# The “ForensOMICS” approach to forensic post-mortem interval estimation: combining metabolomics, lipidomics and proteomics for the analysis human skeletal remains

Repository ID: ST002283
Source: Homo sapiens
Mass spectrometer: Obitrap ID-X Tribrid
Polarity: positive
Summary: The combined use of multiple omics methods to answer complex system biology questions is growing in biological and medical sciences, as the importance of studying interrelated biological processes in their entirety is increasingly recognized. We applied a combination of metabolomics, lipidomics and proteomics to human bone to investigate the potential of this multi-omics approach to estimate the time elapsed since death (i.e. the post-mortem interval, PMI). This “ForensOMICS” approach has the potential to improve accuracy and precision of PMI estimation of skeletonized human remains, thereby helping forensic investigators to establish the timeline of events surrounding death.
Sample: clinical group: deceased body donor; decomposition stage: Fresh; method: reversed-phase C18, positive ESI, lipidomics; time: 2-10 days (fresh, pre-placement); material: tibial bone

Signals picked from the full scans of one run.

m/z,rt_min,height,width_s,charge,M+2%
527.4367,14.53,1.5e6,3,-,-
571.4615,14.53,1.5e6,4,-,-
833.6408,14.53,1.4e6,9,-,-
627.1037,14.53,1.4e6,8,-,-
994.7543,14.53,1.3e6,2,-,-
659.5136,14.53,1.2e6,4,-,-
656.5326,14.53,1.2e6,4,1,-
967.6664,14.53,1.1e6,7,2,-
789.6148,14.53,1.1e6,4,-,-
621.8962,14.53,1.0e6,17,-,-
862.6751,14.53,1.0e6,2,-,-
612.5061,14.53,1.0e6,8,-,-
820.0146,14.53,9.4e5,3,-,-
776.5748,14.53,9.2e5,3,-,-
495.0255,14.53,7.7e5,2,3,-
437.2374,14.53,7.6e5,5,-,-
578.7486,14.53,7.5e5,8,-,-
863.5385,14.53,7.3e5,4,-,-
510.3689,14.53,7.3e5,10,-,-
910.6272,14.53,7.2e5,7,-,-
614.4500,14.53,7.0e5,3,-,-
1033.7069,14.53,6.0e5,3,-,-
554.3951,14.54,9.6e5,10,-,-
581.7042,14.54,7.8e5,7,-,-
627.7726,14.54,7.6e5,4,-,-
848.7718,14.63,2.8e6,3,-,-
900.8034,14.63,2.4e6,4,-,-
906.7752,14.63,1.4e6,5,-,-
907.7777,14.63,1.3e6,3,-,-
881.7599,14.63,1.1e6,4,1,-
888.7668,14.63,7.7e5,4,-,-
902.8187,14.67,4.1e6,2,1,-
904.8327,14.67,3.4e6,3,-,-
874.7875,14.67,2.6e6,2,1,-
848.7709,14.67,1.5e6,3,-,-
907.7773,14.67,9.4e5,4,-,-
582.3732,14.75,7.7e5,3,-,-
744.5858,14.76,3.7e6,2,1,-
688.5229,14.76,3.6e6,2,1,-
848.7713,14.76,3.5e6,3,-,-
468.3915,14.76,3.3e6,2,1,-
476.3087,14.76,3.2e6,2,1,-
640.5382,14.76,3.1e6,2,1,-
700.5593,14.76,3.1e6,2,1,-
790.5912,14.76,3.0e6,2,-,-
900.8035,14.76,3.0e6,3,1,-
432.2822,14.76,2.8e6,2,1,-
540.4492,14.76,2.8e6,2,1,-
732.5493,14.76,2.4e6,2,-,-
584.4753,14.76,2.3e6,2,1,-
656.5332,14.76,2.3e6,2,-,-
520.3349,14.76,2.3e6,2,1,-
612.5066,14.76,2.1e6,2,-,-
628.5017,14.76,2.1e6,2,-,-
665.4214,14.76,2.0e6,6,-,-
596.5117,14.76,1.9e6,2,1,-
815.0799,14.76,1.9e6,3,-,-
846.7565,14.76,1.9e6,3,-,-
872.7725,14.76,1.8e6,5,-,-
430.9157,14.76,1.8e6,2,-,-
622.4417,14.76,1.7e6,2,-,-
728.0008,14.76,1.7e6,2,2,-
924.6440,14.76,1.6e6,2,-,-
887.6119,14.76,1.6e6,3,2,-
672.5277,14.76,1.6e6,2,-,-
902.6306,14.76,1.6e6,3,2,-
776.5752,14.76,1.4e6,2,-,-
967.6672,14.76,1.4e6,4,2,-
945.6536,14.76,1.4e6,3,2,-
834.6171,14.76,1.4e6,2,-,-
683.9744,14.76,1.3e6,2,2,-
909.6255,14.76,1.3e6,2,2,-
664.4623,14.76,1.3e6,2,-,-
362.9282,14.76,1.2e6,2,-,-
420.8871,14.76,1.2e6,2,-,-
716.5542,14.76,1.2e6,2,-,-
393.2121,14.76,1.2e6,5,-,-
568.4799,14.76,1.1e6,2,-,-
661.9611,14.76,1.1e6,2,-,-
749.5415,14.76,1.1e6,2,-,-
931.6377,14.76,1.1e6,4,2,-
859.1057,14.76,1.1e6,5,-,-
639.9482,14.76,1.1e6,3,2,-
566.8905,14.76,1.1e6,3,-,-
617.9354,14.76,1.0e6,3,2,-
498.9034,14.76,1.0e6,2,-,-
443.3368,14.76,1.0e6,5,-,-
772.0266,14.76,1.0e6,5,-,-
672.4920,14.76,1.0e6,2,1,-
584.4392,14.76,1.0e6,2,-,-
707.4939,14.76,1.0e6,2,-,-
793.5683,14.76,1.0e6,2,-,-
540.4123,14.76,9.7e5,2,-,-
820.6021,14.76,9.4e5,2,-,-
488.8745,14.76,9.2e5,2,-,-
619.4409,14.76,9.2e5,5,-,-
647.9459,14.76,9.0e5,3,-,-
608.3880,14.76,8.8e5,3,-,-
624.8497,14.76,8.8e5,3,-,-
702.8662,14.76,8.8e5,5,-,-
